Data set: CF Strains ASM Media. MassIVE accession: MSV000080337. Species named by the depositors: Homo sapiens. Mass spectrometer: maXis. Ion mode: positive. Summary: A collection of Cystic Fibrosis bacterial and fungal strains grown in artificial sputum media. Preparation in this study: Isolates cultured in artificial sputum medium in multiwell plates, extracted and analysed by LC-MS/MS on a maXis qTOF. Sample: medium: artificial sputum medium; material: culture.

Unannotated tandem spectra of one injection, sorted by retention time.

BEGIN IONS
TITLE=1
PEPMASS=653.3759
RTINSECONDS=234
91.056 16
98.060 15
121.091 16
155.082 23
164.929 16
178.001 16
181.101 18
197.128 23
226.151 19
227.099 16
254.149 81
278.077 17
284.140 24
301.166 100
302.148 47
312.119 16
325.227 40
353.220 48
407.191 16
444.193 16
466.220 16
572.202 16
END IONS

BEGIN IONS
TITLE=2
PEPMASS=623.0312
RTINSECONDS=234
115.086 11
130.074 13
170.144 14
197.147 11
198.134 11
223.153 11
234.111 11
272.128 14
290.934 13
350.945 13
353.210 11
393.965 16
413.970 15
453.932 12
455.989 18
477.987 22
540.003 63
541.008 26
558.018 16
558.057 11
621.325 12
623.034 100
END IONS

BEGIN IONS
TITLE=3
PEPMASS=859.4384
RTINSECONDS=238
168.068 15
201.127 20
202.143 16
203.063 15
230.116 21
231.111 15
298.146 20
344.180 100
346.206 14
367.159 19
378.174 14
385.177 25
457.269 17
471.265 15
480.241 18
498.259 43
516.265 16
516.329 15
517.268 16
636.273 16
657.262 15
859.442 39
END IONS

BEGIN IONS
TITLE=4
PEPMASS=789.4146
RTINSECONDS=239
169.097 39
273.151 19
286.142 35
357.179 20
405.210 25
417.174 28
431.192 61
433.205 30
445.178 20
488.209 36
512.262 28
530.255 20
573.301 32
574.302 31
601.292 40
602.293 20
714.380 30
715.378 19
718.376 26
719.381 23
772.414 21
789.416 100
END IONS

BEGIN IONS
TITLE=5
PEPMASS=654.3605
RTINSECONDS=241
155.083 17
169.136 20
172.146 9
182.084 9
197.130 13
201.125 8
205.097 14
226.156 30
254.148 69
255.151 15
300.160 10
301.161 10
302.151 100
303.155 30
304.157 16
307.211 12
320.127 12
325.223 49
326.222 15
353.218 41
354.219 17
654.362 18
END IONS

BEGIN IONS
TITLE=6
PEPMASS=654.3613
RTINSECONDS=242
155.084 10
169.133 4
169.161 4
172.107 4
177.103 4
188.090 4
226.157 5
246.070 4
254.151 29
255.153 9
300.152 8
302.151 100
303.152 11
325.224 31
326.237 5
335.217 4
353.218 23
354.225 5
450.273 5
468.285 8
555.300 5
654.359 17
END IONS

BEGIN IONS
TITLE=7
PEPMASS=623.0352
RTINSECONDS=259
125.007 18
129.105 17
148.966 15
152.895 15
180.107 16
267.941 15
275.043 15
314.039 16
331.955 20
332.812 15
371.971 15
386.030 16
393.974 31
458.922 16
471.989 17
475.998 28
477.989 25
540.004 100
540.063 16
541.010 46
558.020 33
623.031 64
END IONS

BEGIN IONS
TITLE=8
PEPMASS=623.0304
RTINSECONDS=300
99.992 21
125.993 20
151.004 19
168.006 25
189.960 22
202.981 18
204.974 19
224.959 20
225.153 19
309.952 19
318.106 18
352.937 18
413.969 40
414.226 19
416.984 19
457.976 24
477.993 41
540.003 97
541.007 23
545.359 22
558.019 28
623.029 100
END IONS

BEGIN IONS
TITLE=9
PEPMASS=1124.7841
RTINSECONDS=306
299.170 13
416.250 13
464.967 13
488.296 15
494.284 14
543.921 21
560.892 14
562.897 32
563.903 14
582.876 80
583.863 13
583.897 27
584.878 100
584.997 20
585.877 44
585.913 13
586.875 43
587.872 17
625.956 13
627.922 13
642.849 15
950.385 15
END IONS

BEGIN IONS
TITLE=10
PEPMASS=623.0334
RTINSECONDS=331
124.122 25
232.914 24
252.997 29
254.926 25
293.089 28
303.162 25
331.959 25
351.963 22
374.918 22
383.924 22
393.973 43
399.852 23
410.318 24
413.977 24
454.818 28
457.981 33
475.984 24
477.988 55
481.250 27
540.012 100
558.017 33
623.033 61
END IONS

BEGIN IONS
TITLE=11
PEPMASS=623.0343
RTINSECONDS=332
80.913 15
142.951 17
151.004 16
248.975 15
268.984 19
270.006 20
286.154 16
299.277 16
327.967 16
349.160 16
351.963 17
393.969 33
413.962 23
448.898 15
475.989 26
477.988 17
478.992 23
492.536 16
540.002 100
578.004 17
621.418 18
623.031 44
END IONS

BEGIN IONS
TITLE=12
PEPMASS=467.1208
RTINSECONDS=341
86.099 12
94.978 16
99.048 11
102.096 13
106.065 11
111.075 11
120.006 11
122.977 11
202.110 11
216.136 14
224.071 10
289.104 10
310.940 10
313.933 10
326.162 11
331.099 11
409.163 100
409.223 12
410.161 25
411.220 10
422.274 10
431.168 11
END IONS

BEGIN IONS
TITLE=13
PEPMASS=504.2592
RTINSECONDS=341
95.085 6
105.071 16
115.089 7
116.080 7
118.088 10
122.071 6
122.104 7
171.024 7
202.107 7
237.144 6
242.943 7
245.079 6
289.097 6
290.979 6
300.858 6
312.175 6
362.278 6
403.721 7
408.829 5
409.164 100
410.167 30
412.705 6
END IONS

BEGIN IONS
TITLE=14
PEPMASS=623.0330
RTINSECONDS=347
82.031 36
124.000 31
155.123 25
159.097 27
173.034 31
248.947 28
282.276 46
285.953 26
292.011 27
394.978 25
415.973 26
444.328 25
475.985 26
476.070 26
477.991 39
527.122 27
540.007 77
540.999 41
558.017 41
620.245 25
621.415 25
623.029 100
END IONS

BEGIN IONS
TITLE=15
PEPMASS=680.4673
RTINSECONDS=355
137.078 100
186.068 74
225.031 68
226.991 55
248.841 83
276.165 79
280.010 58
312.857 58
326.256 63
331.201 93
369.239 82
374.783 84
426.956 59
453.187 76
470.186 59
476.222 71
498.314 63
555.199 67
566.336 68
591.081 58
639.396 66
677.154 66
END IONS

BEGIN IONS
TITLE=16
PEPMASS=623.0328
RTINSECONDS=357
129.105 17
136.081 17
288.935 17
290.926 19
311.946 17
351.963 28
354.941 23
393.980 19
395.432 16
395.962 20
413.991 20
415.970 18
443.292 15
455.492 17
457.977 30
461.510 15
477.994 57
540.008 100
558.023 33
558.059 23
621.427 19
623.030 64
END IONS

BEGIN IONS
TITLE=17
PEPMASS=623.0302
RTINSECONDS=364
178.957 18
223.067 21
259.158 15
289.949 20
354.941 17
366.711 17
393.966 25
394.977 16
404.900 16
410.177 18
411.208 20
414.958 15
440.301 19
456.209 16
458.113 17
477.993 34
478.990 32
540.009 100
540.094 18
558.016 63
621.340 17
623.036 64
END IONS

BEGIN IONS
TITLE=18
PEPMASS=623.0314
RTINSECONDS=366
149.063 26
159.087 28
210.114 30
251.050 27
332.935 25
351.951 23
353.948 27
393.977 29
437.194 91
438.195 52
455.983 33
456.918 29
462.196 24
465.820 29
475.993 48
479.008 25
529.127 27
540.011 100
541.010 46
558.009 26
558.029 27
623.033 84
END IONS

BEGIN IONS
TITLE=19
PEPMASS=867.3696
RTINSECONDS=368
131.005 5
136.079 5
208.002 5
368.983 5
384.430 4
436.190 5
437.070 5
437.197 9
437.226 5
438.202 6
447.067 4
453.012 7
453.085 6
453.167 100
453.246 5
454.170 30
454.226 5
454.775 5
455.167 14
613.949 6
717.053 4
835.057 4
END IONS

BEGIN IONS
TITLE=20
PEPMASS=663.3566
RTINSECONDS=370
97.993 6
133.926 7
142.948 8
259.056 7
319.276 6
338.274 7
340.174 7
352.302 8
354.908 6
365.110 9
377.223 7
385.183 7
391.843 6
395.278 6
437.192 35
438.192 10
481.219 9
497.835 6
501.314 11
550.380 8
624.371 6
663.357 100
END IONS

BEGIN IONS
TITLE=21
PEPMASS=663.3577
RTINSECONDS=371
137.136 9
146.976 7
168.063 7
171.076 8
217.057 8
233.139 7
292.752 7
299.256 8
313.180 9
338.910 7
365.106 9
437.191 35
438.193 7
439.225 7
440.885 7
442.807 9
499.117 8
536.786 9
541.323 8
575.016 8
660.998 7
663.357 100
END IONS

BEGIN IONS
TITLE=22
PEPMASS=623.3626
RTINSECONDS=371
97.029 31
127.041 33
145.057 32
179.140 28
214.252 30
270.976 31
287.237 29
289.938 33
299.259 100
324.145 28
351.960 33
374.736 30
413.975 32
416.997 28
425.282 31
447.963 32
451.664 38
460.972 29
475.997 37
477.994 71
540.008 75
620.288 32
END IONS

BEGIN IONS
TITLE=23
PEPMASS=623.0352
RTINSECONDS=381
186.963 15
200.156 17
201.164 17
211.931 15
222.121 16
229.914 18
247.941 18
352.970 22
361.267 33
369.988 15
411.966 18
413.974 23
456.969 17
460.985 18
475.992 15
477.988 40
486.931 17
540.008 45
541.021 21
558.020 20
576.814 20
623.033 100
END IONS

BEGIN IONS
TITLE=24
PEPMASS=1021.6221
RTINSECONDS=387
184.075 37
186.070 11
321.205 8
441.097 10
483.270 10
484.254 11
507.236 9
520.157 10
520.337 100
520.510 8
521.342 15
523.363 9
531.237 11
542.246 8
542.319 54
543.323 16
544.338 16
545.341 10
566.312 10
567.310 8
616.231 10
775.293 9
END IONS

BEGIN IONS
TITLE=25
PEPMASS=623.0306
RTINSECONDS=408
184.071 27
247.903 27
285.958 21
351.962 22
353.175 20
380.709 23
407.668 20
417.666 26
433.987 23
455.990 31
456.913 23
457.003 22
457.984 30
476.030 27
477.987 27
509.280 21
526.761 21
540.007 100
558.017 42
616.586 21
621.398 21
623.026 75
END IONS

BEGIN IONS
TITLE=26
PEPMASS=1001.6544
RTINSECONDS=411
146.980 7
184.073 39
186.078 6
331.135 7
378.385 7
428.028 6
445.878 8
453.304 8
480.334 7
503.286 6
505.335 6
519.362 6
522.355 100
523.360 15
544.333 23
545.354 9
546.346 8
561.294 6
603.302 6
608.297 6
636.674 7
923.062 7
END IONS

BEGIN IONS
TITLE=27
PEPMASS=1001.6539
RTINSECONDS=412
104.106 12
162.997 12
181.950 13
184.074 36
185.117 11
231.082 16
294.144 13
315.135 14
339.273 10
482.358 12
485.914 14
522.354 100
523.358 47
524.272 25
524.360 14
525.275 16
544.335 13
545.338 13
636.163 15
727.883 11
912.879 11
943.981 11
END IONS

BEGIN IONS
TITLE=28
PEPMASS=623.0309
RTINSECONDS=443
182.082 28
184.107 33
224.888 26
242.296 32
265.982 36
270.202 39
281.149 32
294.209 27
298.188 29
360.200 32
393.962 29
409.119 34
455.989 51
457.977 43
477.992 51
526.037 27
540.008 100
558.013 57
603.020 29
620.716 29
621.448 28
623.028 98
END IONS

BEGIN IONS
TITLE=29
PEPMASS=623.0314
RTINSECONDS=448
113.025 24
142.996 22
184.072 47
204.977 23
228.909 24
244.880 24
309.950 22
316.227 30
323.243 23
372.942 23
410.950 23
413.970 24
415.979 24
455.998 30
468.953 22
477.996 35
478.026 24
517.238 24
540.006 60
541.994 24
621.373 23
623.035 100
END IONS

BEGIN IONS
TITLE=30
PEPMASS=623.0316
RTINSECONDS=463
138.059 26
184.094 28
186.969 27
198.994 21
203.971 26
222.850 23
225.037 21
228.137 23
259.209 23
353.946 26
393.975 21
413.982 33
416.031 27
458.994 25
475.995 23
477.989 50
540.009 68
619.442 41
619.874 30
620.440 41
621.285 23
623.036 100
END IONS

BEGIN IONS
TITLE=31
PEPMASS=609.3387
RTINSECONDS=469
82.948 8
85.105 9
104.108 7
111.079 7
155.014 9
173.068 9
184.075 25
185.142 7
207.100 8
316.287 7
333.197 8
357.196 7
416.271 7
425.403 14
432.155 7
438.384 6
467.401 7
469.388 7
493.202 6
518.333 8
607.671 7
609.339 100
END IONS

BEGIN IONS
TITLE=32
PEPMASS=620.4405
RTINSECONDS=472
97.091 43
112.009 45
133.102 39
163.002 38
168.001 47
183.046 37
184.069 45
212.101 40
248.984 37
252.021 40
275.914 55
289.959 40
309.955 67
324.893 50
416.972 37
455.250 37
540.008 80
541.008 40
558.009 50
561.153 40
563.455 42
620.435 100
END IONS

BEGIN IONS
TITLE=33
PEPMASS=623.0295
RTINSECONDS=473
132.007 50
173.016 68
181.955 50
232.920 54
267.994 58
307.221 52
316.951 58
351.960 51
393.963 56
397.236 50
403.070 57
415.974 54
439.402 49
494.029 55
506.373 51
517.025 53
558.009 52
563.354 62
567.347 53
620.438 94
621.369 51
623.029 100
END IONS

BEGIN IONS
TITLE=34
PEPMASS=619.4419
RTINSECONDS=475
123.041 36
185.951 32
198.996 38
199.145 33
234.141 39
238.020 32
254.945 36
291.929 32
323.250 36
336.299 35
355.184 29
358.235 40
364.369 33
393.962 34
408.246 32
420.348 33
477.981 44
494.120 33
540.008 67
558.027 42
560.009 52
619.435 100
END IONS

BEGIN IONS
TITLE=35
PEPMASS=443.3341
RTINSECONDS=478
84.080 9
119.863 6
123.121 11
184.075 8
202.144 8
231.076 10
237.144 9
264.262 7
274.904 7
283.256 9
317.210 7
322.115 7
325.180 6
337.284 7
341.312 6
342.308 6
352.224 6
353.228 7
358.225 9
360.377 10
441.343 7
443.334 100
END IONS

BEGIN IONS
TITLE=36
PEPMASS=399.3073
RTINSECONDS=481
99.028 14
124.998 8
127.114 15
132.104 5
172.097 9
184.072 16
190.094 12
199.013 8
218.033 11
264.271 9
286.302 8
317.284 13
324.295 11
335.308 8
397.332 9
399.306 100
END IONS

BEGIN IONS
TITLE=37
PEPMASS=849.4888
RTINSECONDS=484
184.074 41
206.111 9
259.968 11
261.159 11
266.262 11
274.094 13
285.186 12
297.817 8
299.150 9
299.258 100
300.266 22
301.268 8
302.269 11
366.136 11
371.178 11
482.323 9
502.489 10
554.313 9
633.579 9
634.084 8
806.272 9
807.998 9
END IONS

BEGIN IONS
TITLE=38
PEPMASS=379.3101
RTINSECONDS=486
126.002 13
138.936 12
182.084 26
184.085 11
186.135 10
195.104 10
196.088 12
209.107 8
213.107 12
265.271 7
266.957 9
289.276 13
308.198 10
311.301 8
323.322 9
379.307 100
END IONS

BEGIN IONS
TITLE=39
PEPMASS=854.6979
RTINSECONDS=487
55.017 11
126.058 15
174.024 14
184.074 100
185.077 29
209.956 11
245.945 11
299.260 31
301.265 14
352.071 12
370.386 12
384.251 14
428.239 11
525.271 12
603.620 13
669.654 12
675.267 12
748.977 13
792.615 13
794.603 12
795.618 16
854.704 16
END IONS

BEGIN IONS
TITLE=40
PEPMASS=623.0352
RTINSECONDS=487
114.897 27
129.101 21
155.014 39
173.024 20
186.076 19
207.979 25
246.981 19
251.308 24
310.996 23
312.287 21
334.937 20
352.000 21
353.284 19
353.973 20
393.970 54
425.393 20
475.979 22
479.013 32
540.011 30
558.029 50
563.487 30
623.030 100
END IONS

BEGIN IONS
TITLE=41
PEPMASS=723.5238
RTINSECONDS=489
97.066 10
120.973 10
123.050 9
146.981 7
184.074 14
267.269 7
275.029 8
307.252 9
309.294 8
371.223 8
378.815 11
384.248 100
385.254 25
386.260 8
439.288 7
483.970 7
512.151 7
590.375 10
605.552 7
685.439 11
686.439 8
721.504 25
END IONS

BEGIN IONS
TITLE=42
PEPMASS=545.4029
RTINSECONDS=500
93.076 9
125.869 9
133.067 11
214.002 12
246.163 11
258.282 8
286.318 12
307.106 7
320.220 9
348.203 11
351.147 6
362.910 7
366.330 8
373.206 7
400.265 11
443.330 13
446.966 9
474.428 8
487.291 8
535.599 11
545.401 100
END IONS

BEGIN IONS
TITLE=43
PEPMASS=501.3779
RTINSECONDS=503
124.115 7
135.084 9
136.053 29
168.148 8
177.116 7
198.184 6
205.094 6
218.131 6
245.232 9
271.114 11
305.155 4
326.310 5
338.812 7
339.808 6
342.278 8
366.307 5
458.309 5
459.366 8
493.008 6
498.278 6
499.388 6
501.378 100
END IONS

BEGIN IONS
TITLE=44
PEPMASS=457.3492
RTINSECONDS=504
95.086 10
120.971 15
123.118 16
130.067 13
154.063 11
156.087 11
170.092 12
183.110 10
205.116 9
226.255 9
237.989 10
261.149 11
313.198 11
353.407 14
378.326 12
420.320 10
439.400 12
441.219 10
443.079 10
448.670 12
455.394 11
457.347 100
END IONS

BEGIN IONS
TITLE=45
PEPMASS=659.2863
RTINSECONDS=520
80.954 8
125.076 7
184.077 14
250.968 8
257.251 7
339.035 7
393.093 9
394.093 8
450.267 6
527.181 7
551.325 13
552.335 7
561.384 7
578.252 7
583.243 11
589.105 7
623.268 8
639.300 13
640.341 8
640.517 8
657.410 7
659.288 100
END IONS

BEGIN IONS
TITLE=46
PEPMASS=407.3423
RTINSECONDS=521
86.097 10
96.980 8
123.112 8
125.009 8
166.061 6
181.104 7
182.089 9
182.917 9
183.102 6
184.071 25
209.127 9
248.254 6
264.032 6
264.265 27
265.274 11
270.228 7
282.126 8
378.323 8
398.172 9
403.190 8
405.172 7
407.341 100
END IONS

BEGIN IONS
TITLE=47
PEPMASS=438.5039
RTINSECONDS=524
98.985 14
142.120 16
156.145 12
159.082 12
191.068 12
215.126 9
215.219 12
243.284 9
252.975 15
263.187 12
264.747 10
276.264 11
280.296 15
284.294 10
286.779 10
298.274 19
326.303 14
327.309 18
350.350 10
383.340 11
395.199 10
438.503 100
END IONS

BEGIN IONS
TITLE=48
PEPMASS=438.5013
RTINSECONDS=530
129.071 8
179.005 10
191.013 7
214.211 10
228.226 9
254.837 6
256.993 9
261.094 6
274.196 10
280.296 7
309.752 6
320.223 10
324.015 8
325.272 6
326.309 9
327.313 10
339.287 7
340.332 8
341.330 9
401.276 8
409.243 7
438.503 100
END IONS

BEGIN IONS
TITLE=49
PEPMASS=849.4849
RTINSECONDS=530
131.953 10
184.074 59
185.075 12
195.012 10
272.966 9
296.258 10
299.259 100
300.264 20
311.248 11
319.228 10
339.292 9
340.310 13
354.263 9
359.133 9
390.856 9
462.343 9
524.469 9
549.507 10
569.006 9
634.604 9
686.235 9
808.062 12
END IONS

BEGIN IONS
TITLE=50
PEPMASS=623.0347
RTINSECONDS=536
120.015 16
137.928 17
164.926 16
168.006 19
244.936 17
281.132 17
283.262 17
373.970 17
391.965 18
393.348 16
393.969 20
403.261 17
413.979 19
415.974 18
440.472 20
455.986 24
477.991 54
492.345 18
540.005 81
558.010 22
621.348 19
623.032 100
END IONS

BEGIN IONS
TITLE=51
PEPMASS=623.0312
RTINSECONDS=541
88.042 52
149.070 38
202.859 35
221.120 37
229.914 39
243.290 35
287.955 39
289.941 35
292.109 39
310.922 37
332.943 35
353.958 37
380.973 35
382.305 41
389.266 35
456.009 37
540.000 100
558.018 49
578.366 36
589.330 41
602.034 37
621.410 47
END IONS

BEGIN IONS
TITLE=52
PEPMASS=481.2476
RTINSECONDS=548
146.055 11
151.104 15
177.098 18
213.145 14
227.138 15
235.058 12
239.150 12
249.141 11
257.229 15
275.081 14
282.306 11
283.239 14
291.101 15
293.105 17
355.338 12
367.282 11
425.181 14
426.192 13
448.169 12
464.414 11
464.519 13
481.245 100
END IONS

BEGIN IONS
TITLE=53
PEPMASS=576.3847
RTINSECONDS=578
89.058 9
129.057 9
157.126 15
167.108 8
177.111 8
189.073 9
214.176 9
346.236 8
377.218 8
417.187 9
432.358 8
459.265 9
461.250 9
500.321 9
501.416 8
515.335 10
536.966 8
537.309 26
556.416 8
573.910 9
574.514 100
576.387 13
END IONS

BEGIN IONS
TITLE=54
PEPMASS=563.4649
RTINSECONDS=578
124.089 13
191.060 23
217.122 15
257.928 14
281.949 13
299.254 28
310.316 16
326.259 13
327.336 14
335.203 13
353.179 14
361.340 16
376.269 13
387.026 17
418.297 14
445.393 13
459.262 14
523.360 15
560.512 19
561.323 23
561.379 16
563.467 100
END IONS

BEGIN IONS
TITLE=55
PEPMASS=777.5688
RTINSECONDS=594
117.092 17
138.143 7
142.132 7
146.986 7
157.105 7
162.120 7
175.134 13
177.119 8
184.074 37
185.075 15
204.150 7
215.144 14
233.178 10
234.181 7
283.262 8
313.201 9
389.305 7
563.359 8
563.392 8
594.580 8
719.458 10
777.570 100
END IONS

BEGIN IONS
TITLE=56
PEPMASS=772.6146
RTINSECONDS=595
77.981 19
89.064 15
117.096 28
133.086 37
175.137 29
176.139 19
177.111 27
184.075 100
185.080 15
185.114 20
186.127 15
215.140 18
233.176 54
244.171 16
262.204 16
291.210 20
419.293 15
592.561 17
676.629 20
679.452 16
729.450 15
772.605 22
END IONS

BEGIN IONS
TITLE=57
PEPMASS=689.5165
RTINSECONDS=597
86.100 7
95.090 8
164.013 6
174.081 7
193.087 7
247.109 6
281.258 7
306.326 7
343.353 7
461.330 7
516.311 7
523.485 9
538.579 6
549.486 18
563.456 8
667.319 6
677.541 9
686.445 8
687.436 17
687.515 6
687.804 6
689.515 100
END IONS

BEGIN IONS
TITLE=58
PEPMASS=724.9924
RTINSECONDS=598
87.048 39
97.105 19
117.095 18
200.119 76
203.129 28
258.160 17
261.168 19
319.209 21
322.735 20
341.337 21
371.767 17
515.320 18
542.483 20
560.395 17
663.447 23
666.481 46
667.484 22
685.435 100
686.435 39
687.434 39
707.455 21
712.572 20
END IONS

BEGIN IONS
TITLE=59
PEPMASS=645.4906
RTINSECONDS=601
97.035 8
123.125 9
155.073 6
157.120 7
165.112 6
205.108 6
211.104 7
219.206 6
221.144 8
237.131 6
264.271 8
294.056 9
313.204 6
454.804 7
457.288 6
504.362 8
504.942 6
579.816 6
597.501 6
635.777 6
643.461 11
645.493 100
END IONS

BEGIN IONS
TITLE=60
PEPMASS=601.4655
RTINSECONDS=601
87.045 6
97.070 6
114.042 5
119.087 8
133.084 7
136.072 5
150.094 6
217.130 7
292.197 5
305.137 6
313.264 5
323.146 5
357.158 5
432.271 6
547.426 5
560.451 5
562.910 7
567.210 5
581.382 5
598.429 5
599.798 6
601.461 100
END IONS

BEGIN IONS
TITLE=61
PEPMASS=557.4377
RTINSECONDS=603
86.097 8
105.074 5
120.084 8
122.101 6
133.090 6
154.082 7
166.085 7
175.127 7
207.120 6
208.131 8
264.265 7
266.295 8
290.057 6
305.256 6
318.191 7
339.276 7
413.331 6
457.211 6
514.380 6
523.472 6
555.420 7
557.438 100
END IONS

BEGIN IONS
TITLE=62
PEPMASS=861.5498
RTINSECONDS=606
155.006 16
159.134 16
184.071 19
189.084 15
193.082 18
415.127 16
415.178 64
416.178 22
425.199 17
464.332 19
471.239 93
472.240 24
527.299 100
528.299 52
562.245 15
563.229 45
564.242 18
581.231 41
603.404 16
676.347 16
692.576 18
733.422 28
END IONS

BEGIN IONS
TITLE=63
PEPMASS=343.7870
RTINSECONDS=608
88.079 20
125.007 7
164.934 7
181.961 9
184.075 8
208.047 13
230.140 8
240.233 6
241.245 13
253.142 10
265.277 13
268.300 7
278.276 7
282.323 10
284.294 8
326.324 8
341.054 6
341.198 8
341.225 7
341.261 9
341.319 12
341.361 100
END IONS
